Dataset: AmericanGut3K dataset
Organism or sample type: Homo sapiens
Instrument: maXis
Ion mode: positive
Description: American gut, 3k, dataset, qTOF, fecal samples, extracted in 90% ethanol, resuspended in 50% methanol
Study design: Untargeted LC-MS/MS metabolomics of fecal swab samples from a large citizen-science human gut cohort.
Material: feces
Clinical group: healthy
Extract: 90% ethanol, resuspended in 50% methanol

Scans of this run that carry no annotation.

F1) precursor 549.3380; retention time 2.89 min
{"mzs": [87.0452, 89.0603, 90.0637, 131.0711, 133.0867, 134.0900, 175.0964, 177.1126, 178.1161, 221.1394, 265.1645, 309.1916, 353.2175, 397.2452, 459.2794, 503.3045, 547.3333, 549.3384], "intensities": [6, 78, 4, 6, 100, 7, 5, 51, 4, 16, 11, 9, 6, 3, 3, 5, 79, 5]}

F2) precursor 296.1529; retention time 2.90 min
{"mzs": [85.0663, 87.0452, 117.0682, 140.0501, 141.0431, 161.0628, 195.0587, 198.0818, 207.0871, 208.0546, 210.8970, 214.8622, 216.8930, 225.0589, 235.0806, 237.0668, 243.0861, 250.1134, 253.9753, 263.0775, 267.8791, 267.9811, 271.8336, 278.9281, 293.1438, 294.1436, 296.1526], "intensities": [4, 4, 5, 4, 4, 5, 3, 8, 6, 3, 3, 6, 4, 4, 4, 4, 4, 3, 4, 4, 4, 5, 4, 3, 3, 13, 100]}

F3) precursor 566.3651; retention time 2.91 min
{"mzs": [87.0452, 89.0607, 133.0867, 177.1132, 221.1386, 547.3320, 548.3358, 549.3340, 564.3588, 566.3632], "intensities": [3, 37, 40, 16, 5, 76, 19, 3, 100, 5]}

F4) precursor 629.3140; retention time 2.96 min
{"mzs": [107.0486, 147.0667, 187.1461, 188.9821, 296.9937, 303.1141, 309.1219, 315.0271, 321.1147, 360.9211, 372.0359, 430.9506, 451.0808, 452.9561, 456.7365, 470.1617, 488.9166, 495.0516, 502.8132, 510.2337, 561.2211, 568.2940, 591.2233, 603.0187, 623.9513, 626.3331, 627.3203, 629.3132], "intensities": [1, 2, 1, 1, 1, 2, 2, 1, 1, 1, 1, 1, 1, 2, 1, 1, 2, 1, 1, 1, 1, 1, 1, 1, 1, 2, 34, 100]}

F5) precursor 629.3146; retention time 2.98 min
{"mzs": [569.3157, 627.3199, 629.3148], "intensities": [5, 95, 100]}

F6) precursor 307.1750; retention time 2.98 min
{"mzs": [89.0596, 90.0568, 107.0731, 107.0902, 109.0675, 116.0675, 117.0887, 121.0051, 124.0811, 133.0841, 144.0741, 149.0423, 166.0905, 175.0557, 177.1154, 188.1025, 195.0115, 232.1319, 246.9158, 265.0229, 284.1857, 285.8474, 305.1575], "intensities": [100, 15, 24, 17, 15, 17, 17, 23, 17, 15, 54, 19, 44, 19, 21, 24, 17, 15, 28, 17, 11, 18, 60]}

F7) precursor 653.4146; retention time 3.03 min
{"mzs": [87.0449, 89.0607, 131.0693, 133.0867, 134.0888, 175.0964, 177.1123, 178.1142, 221.1387, 223.1523, 353.2096, 635.3848, 636.3900, 637.3871, 653.4142], "intensities": [10, 79, 8, 96, 7, 6, 36, 3, 10, 3, 3, 100, 33, 10, 97]}

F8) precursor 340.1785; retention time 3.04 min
{"mzs": [89.0565, 107.0671, 129.0571, 133.0844, 139.0552, 144.0799, 145.0188, 178.1112, 188.1052, 191.0446, 197.0893, 198.9348, 210.1185, 214.8645, 229.0038, 232.1310, 262.0932, 263.0564, 279.1000, 280.9871, 281.2292, 286.1634, 294.1500, 331.7364, 338.1703, 338.6740, 340.1790], "intensities": [3, 1, 1, 3, 1, 1, 1, 1, 1, 1, 1, 1, 1, 1, 1, 1, 1, 1, 1, 1, 1, 1, 1, 1, 1, 1, 100]}

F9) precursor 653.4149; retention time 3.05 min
{"mzs": [87.0462, 89.0598, 90.0642, 117.0933, 131.0718, 133.0870, 134.0876, 175.0955, 177.1124, 178.1166, 179.1258, 221.1363, 222.1384, 265.1643, 547.3259, 635.3859, 636.3901, 637.3907, 653.4138], "intensities": [4, 100, 8, 6, 8, 86, 4, 5, 25, 3, 4, 9, 5, 5, 4, 97, 26, 6, 97]}

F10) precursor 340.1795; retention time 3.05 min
{"mzs": [89.0573, 120.0442, 122.0376, 131.0500, 134.0871, 145.0182, 166.0388, 171.0653, 177.1104, 183.1030, 188.1437, 249.1182, 257.1073, 259.0681, 299.2009, 301.0606, 322.1061, 330.1941, 337.6770, 338.1749, 338.2480, 340.1795], "intensities": [3, 2, 1, 1, 1, 1, 1, 1, 2, 1, 1, 1, 1, 1, 1, 1, 1, 1, 2, 2, 1, 100]}

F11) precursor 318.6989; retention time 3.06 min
{"mzs": [80.0560, 87.0488, 89.0589, 90.0625, 102.0684, 107.0718, 111.0718, 117.0851, 124.0816, 131.0709, 133.0867, 134.0896, 139.1065, 146.1003, 155.1026, 168.0997, 175.0982, 177.1104, 205.0179, 209.8728, 235.0809, 259.1078, 265.1715, 272.8573, 273.9771, 275.1098, 283.1899, 287.0119, 296.6909, 317.1969], "intensities": [18, 6, 63, 8, 28, 6, 7, 4, 18, 4, 100, 13, 6, 6, 20, 11, 6, 35, 5, 5, 5, 4, 4, 5, 4, 5, 6, 4, 7, 7]}

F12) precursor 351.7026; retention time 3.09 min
{"mzs": [87.0455, 89.0603, 90.0639, 103.0688, 120.0774, 122.0646, 131.0711, 133.0855, 144.0777, 166.0883, 166.1636, 167.0924, 175.1031, 177.1121, 178.1150, 188.0567, 188.1051, 210.1119, 221.1406, 237.9337, 243.1281, 251.9385, 258.1125, 261.1268, 263.1589, 265.1640, 302.0738, 331.1779, 349.1754], "intensities": [5, 83, 7, 6, 5, 6, 8, 100, 64, 67, 7, 7, 5, 20, 12, 7, 51, 12, 10, 5, 5, 6, 5, 7, 5, 5, 5, 5, 6]}

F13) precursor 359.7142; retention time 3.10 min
{"mzs": [89.0600, 90.0616, 133.0868, 144.0769, 145.0193, 166.0930, 177.1106, 188.1034, 189.0412, 207.0502, 210.1216, 211.1330, 218.0960, 227.0996, 232.1300, 233.0733, 240.1122, 251.0884, 254.1404, 255.1515, 256.1470, 277.0953, 293.1317, 321.1374, 337.1730, 338.1680, 341.7080, 351.2021, 351.7018, 353.2076], "intensities": [100, 16, 80, 77, 21, 74, 73, 45, 19, 71, 13, 18, 12, 15, 24, 46, 32, 20, 21, 15, 12, 14, 13, 12, 53, 14, 18, 37, 24, 16]}

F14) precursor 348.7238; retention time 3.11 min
{"mzs": [80.0544, 87.0470, 89.0608, 90.0657, 102.0686, 117.0915, 129.0546, 133.0870, 144.0794, 146.0908, 155.0997, 166.0905, 168.1090, 175.0953, 175.9795, 177.1124, 177.9454, 178.1145, 180.1051, 186.1105, 188.1054, 199.1088, 199.1281, 210.1157, 217.1073, 221.1434, 221.9003, 232.1356, 237.1323, 272.1567, 281.1397, 284.1759, 329.1869, 347.1636], "intensities": [10, 10, 100, 5, 7, 4, 3, 96, 19, 4, 16, 6, 3, 7, 3, 24, 3, 4, 6, 4, 21, 3, 6, 6, 5, 5, 4, 4, 3, 3, 4, 3, 5, 3]}

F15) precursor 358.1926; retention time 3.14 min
{"mzs": [89.0607, 107.0849, 124.0801, 133.0867, 139.0516, 140.9782, 144.0742, 147.0629, 151.0698, 159.0604, 166.0913, 177.1108, 178.1118, 183.0805, 187.1077, 188.1060, 207.0546, 217.0923, 239.1443, 245.0629, 245.1273, 246.0934, 265.1661, 269.8151, 277.0872, 284.1424, 285.0327, 326.0905, 330.9415, 340.2143, 340.7086, 356.2001], "intensities": [100, 31, 37, 60, 32, 27, 54, 24, 32, 26, 91, 21, 38, 31, 38, 27, 33, 31, 25, 22, 17, 37, 24, 29, 26, 30, 22, 21, 26, 33, 26, 30]}

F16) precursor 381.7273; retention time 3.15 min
{"mzs": [83.0834, 87.0462, 89.0607, 120.0472, 133.0852, 144.0777, 145.0154, 166.0916, 174.0741, 177.1110, 188.1057, 196.0865, 207.0524, 210.1165, 221.1374, 232.1228, 233.0715, 239.1457, 249.1216, 251.0763, 265.1671, 276.1530, 277.0949, 278.0973, 293.1415, 337.9247, 353.2339, 359.1826, 362.7246, 365.1517, 373.2162], "intensities": [11, 13, 100, 8, 78, 57, 12, 29, 10, 43, 56, 12, 13, 20, 12, 10, 10, 7, 7, 10, 10, 7, 8, 11, 9, 8, 8, 32, 9, 8, 30]}

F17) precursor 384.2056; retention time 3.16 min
{"mzs": [89.0606, 124.0651, 131.0687, 133.0872, 134.0833, 142.0385, 144.0774, 166.0891, 177.1147, 188.1008, 210.1173, 240.1932, 261.0782, 294.1154, 313.8246, 343.2859, 359.6884, 373.2049, 373.7161, 374.2119, 381.6972, 382.2008, 384.2045], "intensities": [10, 1, 2, 10, 1, 1, 5, 5, 7, 3, 3, 2, 1, 1, 1, 1, 2, 2, 3, 1, 5, 5, 100]}

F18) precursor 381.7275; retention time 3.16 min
{"mzs": [89.0600, 133.0871, 144.0767, 166.0931, 173.0853, 174.0696, 177.1125, 183.0769, 188.1047, 189.0504, 196.0875, 207.0579, 210.1148, 217.1059, 218.1009, 221.1379, 232.1320, 233.0704, 243.1610, 252.0883, 254.1520, 278.1060, 284.1813, 331.1808, 359.6784, 373.2165, 373.7177, 375.2000], "intensities": [100, 48, 25, 36, 6, 6, 22, 6, 23, 8, 6, 11, 21, 7, 14, 7, 14, 14, 6, 6, 16, 8, 10, 6, 6, 22, 8, 7]}

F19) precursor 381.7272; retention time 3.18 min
{"mzs": [89.0612, 122.0634, 133.0886, 144.0770, 155.1015, 166.0610, 166.0899, 173.0817, 177.1143, 187.9639, 188.1044, 191.0371, 200.1033, 210.1209, 221.1432, 232.1296, 233.0702, 235.1250, 240.1195, 252.1729, 254.1443, 263.0284, 263.1512, 271.1280, 277.0944, 297.0679, 297.1480, 359.1758, 362.7203, 369.1714, 373.7159, 374.2140], "intensities": [100, 18, 78, 47, 32, 16, 67, 42, 96, 21, 37, 16, 16, 39, 34, 43, 20, 22, 16, 18, 32, 18, 20, 20, 31, 21, 17, 20, 25, 22, 45, 19]}

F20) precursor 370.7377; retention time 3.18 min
{"mzs": [80.0546, 87.0459, 89.0604, 90.0651, 102.0693, 107.0741, 131.1401, 133.0871, 141.0676, 144.0788, 155.0724, 155.0974, 166.0900, 175.0765, 175.0958, 177.1149, 188.1026, 192.9578, 199.1231, 205.1068, 210.0927, 212.0186, 221.1134, 221.1367, 223.0310, 232.1308, 265.1670, 283.1615, 283.1852, 294.9359, 348.9952, 362.2281, 362.7318], "intensities": [8, 32, 77, 9, 20, 8, 8, 100, 8, 7, 7, 11, 10, 9, 12, 27, 9, 9, 8, 11, 9, 8, 9, 18, 7, 8, 16, 8, 10, 7, 10, 16, 11]}

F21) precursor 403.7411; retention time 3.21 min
{"mzs": [89.0609, 122.0661, 133.0885, 144.0773, 145.0295, 153.0799, 163.0301, 166.0927, 177.1122, 188.0319, 188.1034, 189.0443, 207.0537, 210.1164, 217.8826, 218.1007, 221.1358, 232.1332, 233.0455, 240.1148, 251.0801, 254.1451, 265.1684, 277.0938, 284.1366, 321.1260, 351.7018, 384.7392, 385.2360, 395.2250, 395.7353], "intensities": [100, 8, 27, 39, 9, 8, 13, 32, 19, 10, 38, 8, 8, 62, 7, 9, 9, 18, 7, 13, 16, 11, 8, 13, 13, 15, 8, 10, 9, 58, 28]}

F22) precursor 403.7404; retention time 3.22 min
{"mzs": [89.0613, 90.0642, 124.0834, 133.0859, 144.0769, 161.0660, 166.0907, 173.9004, 175.9637, 177.1120, 188.1006, 192.0422, 199.1246, 207.0497, 210.1240, 221.1375, 233.0732, 251.0804, 254.1433, 262.1274, 271.1513, 273.1613, 277.0972, 327.6808, 362.2296, 365.0307, 365.1813, 381.1973, 384.2344, 395.2273, 395.7417], "intensities": [100, 13, 13, 95, 69, 10, 60, 11, 8, 46, 30, 9, 15, 9, 17, 12, 24, 19, 17, 15, 9, 11, 11, 10, 9, 9, 15, 10, 23, 54, 14]}

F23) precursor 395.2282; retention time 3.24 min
{"mzs": [87.0476, 89.0469, 89.0614, 102.0705, 131.0880, 133.0877, 144.0791, 166.0903, 167.0926, 177.1111, 178.1099, 178.8790, 188.1064, 190.1244, 210.1034, 213.1051, 217.1064, 221.1409, 227.0573, 227.1989, 259.0128, 283.1858, 284.1794, 287.1856, 292.6922, 308.9948, 309.1885, 328.9285, 330.9737, 336.1931, 344.1526, 377.1399, 392.6949, 393.1612, 393.1922], "intensities": [10, 11, 71, 19, 10, 100, 39, 47, 9, 61, 8, 9, 15, 9, 8, 13, 8, 9, 8, 9, 7, 8, 7, 7, 8, 8, 9, 7, 8, 10, 8, 7, 10, 11, 10]}

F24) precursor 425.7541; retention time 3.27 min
{"mzs": [87.0427, 89.0609, 90.0636, 102.0748, 124.0810, 133.0886, 135.0904, 144.0792, 166.0897, 177.1139, 188.1028, 195.0736, 210.1201, 221.1509, 232.1295, 254.1429, 254.8955, 276.1554, 321.1301, 381.6578, 395.2299, 406.2461, 414.7649, 417.1868, 417.2406, 417.7444], "intensities": [25, 100, 13, 11, 11, 83, 10, 58, 50, 62, 40, 11, 80, 13, 11, 33, 9, 20, 15, 10, 15, 16, 10, 13, 63, 40]}

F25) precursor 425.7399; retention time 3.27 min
{"mzs": [87.0427, 88.9761, 89.0618, 133.0855, 138.0463, 144.0759, 166.0895, 167.0910, 177.1163, 181.0830, 188.1044, 189.0453, 210.1173, 218.1189, 219.1369, 232.1351, 239.1321, 240.1165, 250.0834, 251.0827, 265.1666, 276.1588, 306.1394, 340.2172, 368.8801, 403.2253, 411.4673, 416.9622, 417.2385, 417.7497, 418.2499], "intensities": [15, 9, 100, 88, 10, 55, 25, 12, 51, 12, 64, 14, 54, 10, 12, 31, 18, 17, 11, 13, 23, 17, 10, 12, 10, 12, 10, 15, 69, 52, 15]}

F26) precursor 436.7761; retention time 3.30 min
{"mzs": [82.0754, 87.0502, 89.0602, 90.0672, 111.0732, 124.0822, 133.0856, 134.0867, 144.0782, 155.1008, 161.1339, 166.0888, 168.0936, 175.1010, 177.1124, 179.1299, 188.1058, 199.1118, 210.1175, 221.1414, 232.1324, 239.1547, 246.9308, 265.1627, 287.1192, 287.1754, 287.9776, 298.2418, 347.1684, 373.0394, 391.9518, 418.4109, 428.2637, 435.2209], "intensities": [5, 7, 100, 5, 5, 10, 75, 5, 11, 21, 5, 8, 5, 8, 37, 5, 17, 5, 8, 11, 5, 7, 4, 11, 5, 6, 5, 5, 7, 6, 6, 5, 5, 96]}

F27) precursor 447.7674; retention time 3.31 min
{"mzs": [89.0613, 122.0652, 133.0862, 144.0773, 166.0913, 177.1122, 188.0986, 189.0473, 195.0035, 199.1251, 210.1179, 221.1376, 232.1308, 233.1332, 240.1166, 243.1523, 251.0782, 254.1468, 259.1116, 276.1592, 298.1771, 309.1883, 344.1052, 417.7398, 425.7199, 426.2648, 428.2672, 436.7675, 439.2611, 439.7549, 440.3558], "intensities": [33, 22, 97, 63, 100, 41, 17, 10, 11, 32, 17, 10, 43, 10, 18, 10, 14, 26, 16, 25, 13, 12, 10, 10, 13, 10, 25, 16, 34, 27, 11]}

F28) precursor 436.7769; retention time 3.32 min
{"mzs": [80.0565, 89.0608, 102.0679, 103.0794, 111.0712, 115.9615, 119.0842, 133.0857, 144.0783, 155.0751, 155.0995, 166.0908, 175.0954, 177.1113, 188.1031, 199.1246, 200.1077, 221.1390, 232.1376, 243.1577, 265.1616, 288.8901, 325.2528, 393.1958, 401.0454, 407.1205, 415.2581, 416.2639, 417.1520, 428.2462, 428.7656, 435.2217], "intensities": [6, 100, 19, 7, 6, 6, 6, 81, 19, 6, 6, 40, 10, 32, 27, 15, 6, 30, 13, 9, 12, 7, 7, 6, 8, 6, 8, 7, 6, 7, 5, 17]}

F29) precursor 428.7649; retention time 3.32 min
{"mzs": [80.0550, 87.0441, 89.0606, 102.0682, 111.0740, 122.0658, 124.0776, 131.0694, 133.0874, 134.0916, 146.0919, 155.0982, 158.9685, 164.1075, 164.1482, 168.1052, 175.0944, 177.1095, 190.1294, 199.1284, 204.0977, 207.1219, 221.1359, 229.9220, 239.1560, 243.1470, 265.1466, 265.1645, 274.1778, 285.0640, 311.1910, 376.3579, 382.0086, 402.3979, 415.2474, 428.7646], "intensities": [7, 20, 100, 9, 6, 4, 12, 6, 74, 9, 5, 21, 4, 4, 4, 4, 4, 35, 7, 31, 5, 4, 11, 7, 7, 5, 5, 7, 5, 4, 4, 5, 4, 4, 5, 4]}

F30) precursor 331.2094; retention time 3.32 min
{"mzs": [87.0428, 129.1038, 151.1076, 157.0578, 170.9049, 215.0786, 224.1217, 235.0847, 236.0248, 238.1642, 264.8836, 265.9005, 292.0903, 302.8583, 324.9611, 329.1569, 329.1977, 329.2315, 331.2108], "intensities": [1, 2, 2, 2, 1, 2, 1, 1, 2, 1, 1, 1, 2, 1, 2, 1, 11, 1, 100]}
